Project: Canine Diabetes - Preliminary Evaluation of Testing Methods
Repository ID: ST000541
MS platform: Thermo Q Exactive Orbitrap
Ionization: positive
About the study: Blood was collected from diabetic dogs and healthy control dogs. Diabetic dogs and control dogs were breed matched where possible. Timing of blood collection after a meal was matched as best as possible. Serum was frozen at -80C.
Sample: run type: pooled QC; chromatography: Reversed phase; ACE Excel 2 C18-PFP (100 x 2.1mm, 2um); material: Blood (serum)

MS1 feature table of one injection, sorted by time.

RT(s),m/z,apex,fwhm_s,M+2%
638,125.0959,2.8e5,2,-
638,90.5067,5.4e5,5,-
638,432.3098,3.2e5,2,-
638,450.3204,3.1e5,2,-
639,82.0221,4.8e5,3,-
639,91.5044,2.2e5,2,-
639,90.5068,5.1e5,3,-
639,151.0750,2.2e5,3,-
639,361.1845,5.9e5,2,-
639,378.2111,3.7e5,2,-
639,220.5827,2.5e5,2,-
640,89.5066,9.9e5,3,-
640,95.0438,2.6e5,13,-
640,215.1271,2.3e5,3,-
640,82.5371,2.8e5,14,-
640,236.1615,2.4e5,9,-
640,237.0863,1.1e6,2,-
641,70.0125,6.7e5,11,-
641,256.1073,5.5e5,2,-
641,82.0221,4.8e5,2,-
641,102.0071,2.4e5,2,-
641,91.5044,2.4e5,4,-
642,387.2002,3.2e5,2,-
642,89.5066,8.6e5,2,-
642,210.1848,3.8e5,2,-
643,359.1367,3.7e5,3,-
643,113.0354,3.2e5,4,-
643,306.2265,5.6e5,3,-
643,594.3296,4.2e5,2,-
643,239.1636,5.9e5,2,-
643,185.5688,4.9e5,3,-
643,313.1406,3.7e5,2,9
643,214.1796,2.5e5,12,-
643,206.0820,2.2e5,2,-
643,593.3261,1.3e6,2,-
643,125.0959,1.2e6,2,-
643,587.3093,1.1e6,2,8
643,320.2422,7.3e5,3,-
643,319.1478,5.0e5,2,-
643,370.1300,3.9e5,2,83
643,143.1065,3.6e5,2,-
643,273.1693,3.2e5,2,-
643,200.0923,3.0e5,3,-
643,79.0178,2.8e5,3,-
643,558.4202,2.3e5,5,-
644,361.1845,9.8e5,2,-
644,169.5939,6.7e5,3,-
644,354.1578,6.6e5,3,-
644,190.1071,3.2e5,2,-
644,253.1428,2.4e5,2,-
644,185.0704,2.3e5,3,-
644,378.2111,5.5e5,2,-
644,229.1428,5.0e5,2,-
644,383.1666,3.6e5,2,-
644,218.1535,2.9e5,3,-
644,201.1480,2.4e5,2,-
644,111.5407,9.7e5,4,-
644,220.5827,3.1e5,2,-
644,89.5066,7.4e5,1,-
644,79.0178,2.2e5,10,-
645,88.0757,2.6e5,191,-
645,89.5066,9.5e5,2,-
645,129.0908,2.3e5,2,-
645,224.1273,2.2e5,2,-
646,211.0959,7.6e5,2,-
646,70.0125,6.5e5,6,-
646,82.0221,5.0e5,5,-
647,89.5066,9.2e5,2,-
648,92.5223,2.9e5,14,-
648,91.5044,2.7e5,7,-
649,297.1665,7.0e5,2,-
649,198.0958,6.8e5,2,-
649,90.5067,6.4e5,10,-
649,177.5825,3.0e5,2,-
649,102.0063,2.8e5,9,-
649,213.1480,2.6e5,2,-
650,309.1665,2.2e5,3,-
651,82.0221,4.8e5,2,-
651,173.0805,3.5e5,2,-
651,201.1480,2.2e5,2,-
651,246.2421,1.3e6,2,-
651,361.1846,1.2e6,2,-
651,229.1428,1.2e6,2,-
651,378.2113,1.0e6,2,4
651,220.5827,6.6e5,2,-
652,383.1667,4.9e5,2,-
652,187.1258,4.4e5,2,-
652,317.1487,2.9e5,2,-
652,112.0755,5.7e5,2,-
653,257.1739,1.6e6,2,-
653,158.0809,1.3e6,2,-
653,297.1665,1.1e6,2,-
653,169.0624,1.1e6,2,-
653,275.1845,7.7e5,2,-
653,86.0963,3.8e5,2,-
653,253.1427,3.6e5,2,-
653,275.1247,3.1e5,2,-
653,199.1072,2.9e5,2,-
653,135.5597,1.3e6,2,-
653,148.5492,4.3e5,2,-
653,198.0958,3.9e5,2,-
653,147.5695,3.3e5,2,-
653,467.0941,2.6e5,2,-
654,95.0438,2.5e5,19,-
655,261.1090,3.3e5,3,-
655,241.1427,2.5e5,3,-
655,70.0125,5.9e5,25,-
656,90.5067,6.9e5,4,-
656,82.0221,4.9e5,6,-
656,103.0366,2.1e5,39,-
656,314.2307,3.7e5,2,-
656,82.5371,3.0e5,4,-
657,353.2289,9.7e5,2,-
657,104.1067,2.4e5,3,-
657,348.2734,2.3e5,2,-
657,295.2259,1.7e6,2,2
657,226.1269,1.4e6,2,-
657,89.5066,8.8e5,5,-
657,205.6138,7.5e5,2,-
657,313.2363,6.2e5,2,-
657,512.3337,5.2e5,2,-
658,243.1585,2.4e5,3,-
658,89.5066,8.2e5,3,-
659,176.0829,3.9e5,2,-
659,231.1585,5.3e5,2,-
659,213.1480,3.6e5,2,-
659,92.5223,2.7e5,2,-
660,375.2003,8.6e5,2,-
660,392.2269,5.0e5,2,-
660,82.0221,4.9e5,8,-
660,512.3338,4.5e5,2,-
660,227.5904,3.3e5,2,-
660,397.1824,2.6e5,2,-
660,102.0073,2.3e5,4,-
660,201.5700,7.8e5,2,-
661,181.0568,1.1e6,2,-
661,241.1064,9.2e5,2,-
661,181.0855,6.2e5,2,-
661,367.1355,2.8e5,2,-
661,448.3049,3.5e5,2,-
661,82.5371,2.8e5,10,-
662,89.5066,9.1e5,2,-
662,90.5067,8.0e5,8,-
662,261.1091,5.9e5,3,-
662,88.0757,2.6e5,14,-
663,151.0750,2.3e5,2,-
663,163.0387,2.6e5,3,-
664,222.1190,2.6e5,4,-
664,295.2260,6.1e5,2,-
664,353.2289,1.5e6,2,3
664,226.1270,1.1e6,2,-
664,313.2364,8.8e5,2,-
664,89.5066,8.1e5,2,-
664,192.1379,7.9e5,2,-
664,205.6138,7.5e5,2,-
664,348.2735,3.6e5,2,-
664,327.1405,3.0e5,3,-
664,427.2657,1.7e6,3,-
664,265.1411,9.8e5,3,-
664,102.0065,2.5e5,3,-
665,225.1479,6.8e5,2,-
665,182.0829,4.5e5,2,-
665,405.2837,5.9e5,4,-
665,195.1740,2.5e5,2,-
665,260.1850,2.2e5,2,-
665,229.1429,6.7e5,3,-
665,185.1532,2.9e5,3,-
666,392.2269,8.7e5,4,-
666,227.5905,5.0e5,4,-
666,397.1826,3.4e5,4,-
666,187.0961,2.7e5,3,-
666,89.0081,2.3e5,3,-
667,89.5066,7.9e5,1,-
667,314.2316,1.3e6,2,2
667,139.1115,1.1e6,2,-
667,267.1583,5.3e5,2,-
667,82.0221,4.6e5,1,-
667,159.5778,3.3e5,2,-
667,92.5223,2.7e5,9,-
667,102.0060,2.6e5,6,-
668,375.2004,1.0e6,4,-
668,255.1584,2.6e5,4,-
668,90.5067,8.3e5,3,-
668,82.0220,4.8e5,1,-
668,209.0915,3.7e5,2,-
668,82.5371,2.4e5,2,-
669,253.0812,8.4e5,2,-
669,95.0438,2.4e5,6,-
670,181.0403,2.7e5,3,-
670,89.5066,8.2e5,2,-
671,196.0964,5.4e5,2,-
671,134.0445,6.3e5,2,-
671,92.5223,2.4e5,2,-
671,89.5066,8.7e5,2,-
671,90.5067,8.9e5,5,-
671,91.5044,3.5e5,20,-
672,92.5223,2.5e5,5,-
673,289.1639,2.9e5,2,-
673,89.5066,8.3e5,2,-
674,88.0756,2.7e5,2,-
674,271.1896,7.7e5,2,-
674,311.1820,5.6e5,2,-
674,217.1429,2.9e5,2,-
674,184.5905,2.8e5,2,-
675,205.1037,4.6e5,2,-
675,91.5044,3.6e5,4,-
675,89.5066,8.1e5,2,-
676,215.1637,3.5e5,3,-
676,317.1950,2.1e5,2,-
676,91.5044,4.4e5,3,-
676,82.0221,4.4e5,4,-
676,90.5067,8.9e5,1,-
676,89.5066,8.5e5,1,-
676,255.1583,7.6e5,2,-
676,70.0125,6.2e5,2,-
676,237.1477,3.6e5,2,-
676,277.1403,3.1e5,2,-
676,89.0081,2.4e5,1,-
677,92.5223,2.5e5,4,-
677,272.1845,2.2e5,2,-
677,375.2003,6.0e5,2,-
677,392.2268,3.8e5,2,-
677,94.5456,2.3e5,41,-
678,90.5067,9.3e5,3,-
678,89.5066,8.6e5,1,-
678,123.0488,8.0e5,110,-
678,134.0445,5.1e5,2,-
678,227.5905,2.9e5,2,-
678,257.1739,2.8e5,2,-
678,102.0064,2.4e5,12,-
678,89.0081,2.1e5,1,-
678,306.1902,9.3e5,2,-
678,432.3100,7.5e5,2,7
678,311.1456,7.3e5,2,-
678,450.3205,6.1e5,2,6
678,265.1506,3.2e5,2,-
678,414.2991,3.0e5,2,-
678,211.1688,2.6e5,16,-
678,229.1429,5.8e5,2,-
678,101.0599,5.2e5,2,-
679,251.1805,1.1e6,15,-
679,82.0220,3.9e5,2,-
679,89.0081,2.3e5,3,-
679,158.1536,1.6e6,2,-
679,82.5371,2.5e5,5,-
680,229.1986,1.5e6,15,-
680,89.5066,8.4e5,2,-
680,268.1875,4.4e5,15,-
680,174.6012,3.9e5,13,-
680,180.1378,2.2e5,2,-
680,443.2630,7.2e5,2,6
680,461.2735,5.9e5,2,5
680,250.1138,5.1e5,2,-
680,314.2314,5.6e5,2,-
680,92.5223,2.5e5,3,-
681,271.1895,3.0e5,2,-
681,91.5044,4.1e5,4,-
681,90.5067,9.8e5,2,-
681,225.1954,4.4e5,2,-
681,266.1509,2.4e5,14,-
682,82.0220,4.2e5,2,-
682,90.5067,9.6e5,4,-
682,70.0125,5.3e5,7,-
682,82.5371,2.3e5,13,-
682,89.5066,8.0e5,2,-
683,389.2158,1.1e6,3,4
683,214.0849,2.2e5,3,-
683,331.2470,2.3e5,3,-
683,406.2425,8.6e5,3,4
683,234.5982,4.5e5,3,-
683,91.5044,4.0e5,5,-
683,92.5222,2.2e5,2,-
684,229.1428,4.8e5,3,-
684,201.1116,3.1e5,2,-
684,89.5066,7.1e5,2,-
684,271.1894,2.3e5,2,-
684,273.2528,2.9e5,12,-
684,411.1979,4.7e5,3,-
685,351.1768,3.9e5,2,-
685,346.2214,4.0e5,2,-
685,151.0349,2.7e5,34,-
685,172.0455,2.4e5,2,-
685,173.0461,4.1e5,2,-
685,131.0490,2.3e5,2,-
685,144.0482,2.1e5,2,-
685,143.5466,1.5e6,2,-
685,164.0600,8.2e5,2,-
685,229.0490,6.3e5,2,-
685,186.0545,6.3e5,2,-
685,249.5622,3.9e5,2,-
685,310.1016,3.7e5,2,-
685,103.0540,3.7e5,2,-
685,151.5327,3.4e5,2,-
685,207.0539,3.4e5,2,-
685,149.0594,3.2e5,2,-
685,145.5300,3.0e5,2,-
685,575.2329,2.7e5,1,-
685,257.0800,2.4e5,2,-
685,569.2159,2.3e5,2,-
685,386.1377,2.4e5,2,-
686,154.0335,7.2e5,2,-
686,152.5328,3.1e5,2,-
686,248.5545,3.1e5,2,-
687,450.3203,4.9e5,2,-
687,301.0743,3.5e5,2,-
687,118.0649,2.2e5,3,-
687,130.0647,1.7e6,2,-
687,163.0519,1.6e6,2,-
687,74.0601,1.1e6,265,-
687,172.0382,7.9e5,2,-
687,171.0380,5.6e5,2,-
687,132.0804,3.7e5,2,-
687,350.2065,3.1e5,2,-
687,246.0650,3.0e5,2,-
687,151.5440,2.6e5,2,-
687,360.2372,2.3e5,2,-
687,231.0758,1.3e6,2,-
687,173.5388,6.3e5,2,-
687,268.0596,6.0e5,2,-
687,146.0597,4.9e5,3,-
687,328.0594,4.8e5,2,-
687,187.0863,2.9e5,2,-
687,173.0360,2.8e5,2,-
687,304.1407,2.6e5,2,-
687,147.0677,2.6e5,2,-
687,142.5387,2.5e5,2,-
687,296.0911,2.2e5,1,-
687,336.1909,3.6e5,2,-
687,183.5653,3.5e5,2,-
687,365.1926,2.8e5,2,-
687,151.5251,2.6e5,2,-
688,91.5044,3.8e5,1,-
688,384.1219,2.3e5,3,-
688,424.3258,3.1e5,5,-
689,89.5066,7.5e5,4,-
689,89.0081,2.2e5,1,-
689,105.0908,3.6e5,2,-
690,227.1635,6.6e5,2,-
690,70.0124,4.9e5,8,-
690,92.5223,2.6e5,8,-
690,245.1740,4.6e5,2,-
690,89.0081,2.3e5,2,-
691,89.5066,7.9e5,2,-
692,214.0848,7.3e5,2,-
692,275.1845,6.9e5,2,-
692,371.2053,5.6e5,2,-
692,328.2473,3.6e5,3,-
692,151.0750,3.1e5,4,-
692,427.1630,2.6e5,2,-
692,89.5066,7.1e5,1,-
693,70.0124,5.0e5,2,-
693,89.0081,2.3e5,2,-
694,169.1582,2.9e5,4,-
694,91.5044,4.4e5,9,-
694,82.0221,3.7e5,2,-
696,289.2365,9.4e5,3,-
696,145.1220,8.8e5,2,-
696,73.0647,6.9e5,2,-
696,90.5067,1.3e6,12,-
696,70.0125,4.6e5,3,-
696,311.2183,2.5e5,2,-
696,82.0221,3.9e5,4,-
698,182.1172,2.9e5,2,-
698,239.1635,3.1e5,2,-
698,205.6138,1.1e6,4,-
698,295.2260,9.0e5,3,-
698,89.5066,8.0e5,2,-
698,257.1740,8.0e5,2,-
698,266.1743,3.3e5,2,-
698,89.0081,2.8e5,2,-
698,279.1561,2.7e5,2,-
698,102.0074,2.2e5,5,-
699,206.1156,2.7e5,3,-
699,316.2474,1.4e6,2,2
699,82.0221,3.9e5,3,-
700,353.2289,1.3e6,4,-
700,313.2364,7.6e5,4,-
700,226.1269,2.6e5,4,-
700,348.2008,1.1e6,2,3
700,353.1561,6.0e5,2,-
700,113.0593,3.3e5,2,-
700,211.1322,3.0e5,3,-
701,90.5067,1.3e6,3,-
701,303.1794,3.7e5,2,-
701,331.2114,2.8e5,2,-
702,89.0081,2.7e5,5,-
702,102.0061,2.3e5,7,-
702,82.0220,3.3e5,1,-
703,70.0125,4.6e5,4,-
703,88.0756,2.7e5,32,-
703,89.5066,9.1e5,5,-
703,229.1428,4.1e5,2,-
703,215.1271,2.9e5,3,-
704,285.2052,1.4e6,2,2
704,212.1113,6.4e5,2,-
704,191.5982,3.7e5,2,-
704,325.1976,1.3e6,2,-
704,82.0221,3.6e5,2,-
705,337.1975,2.2e5,2,-
705,84.0637,3.9e5,9,-
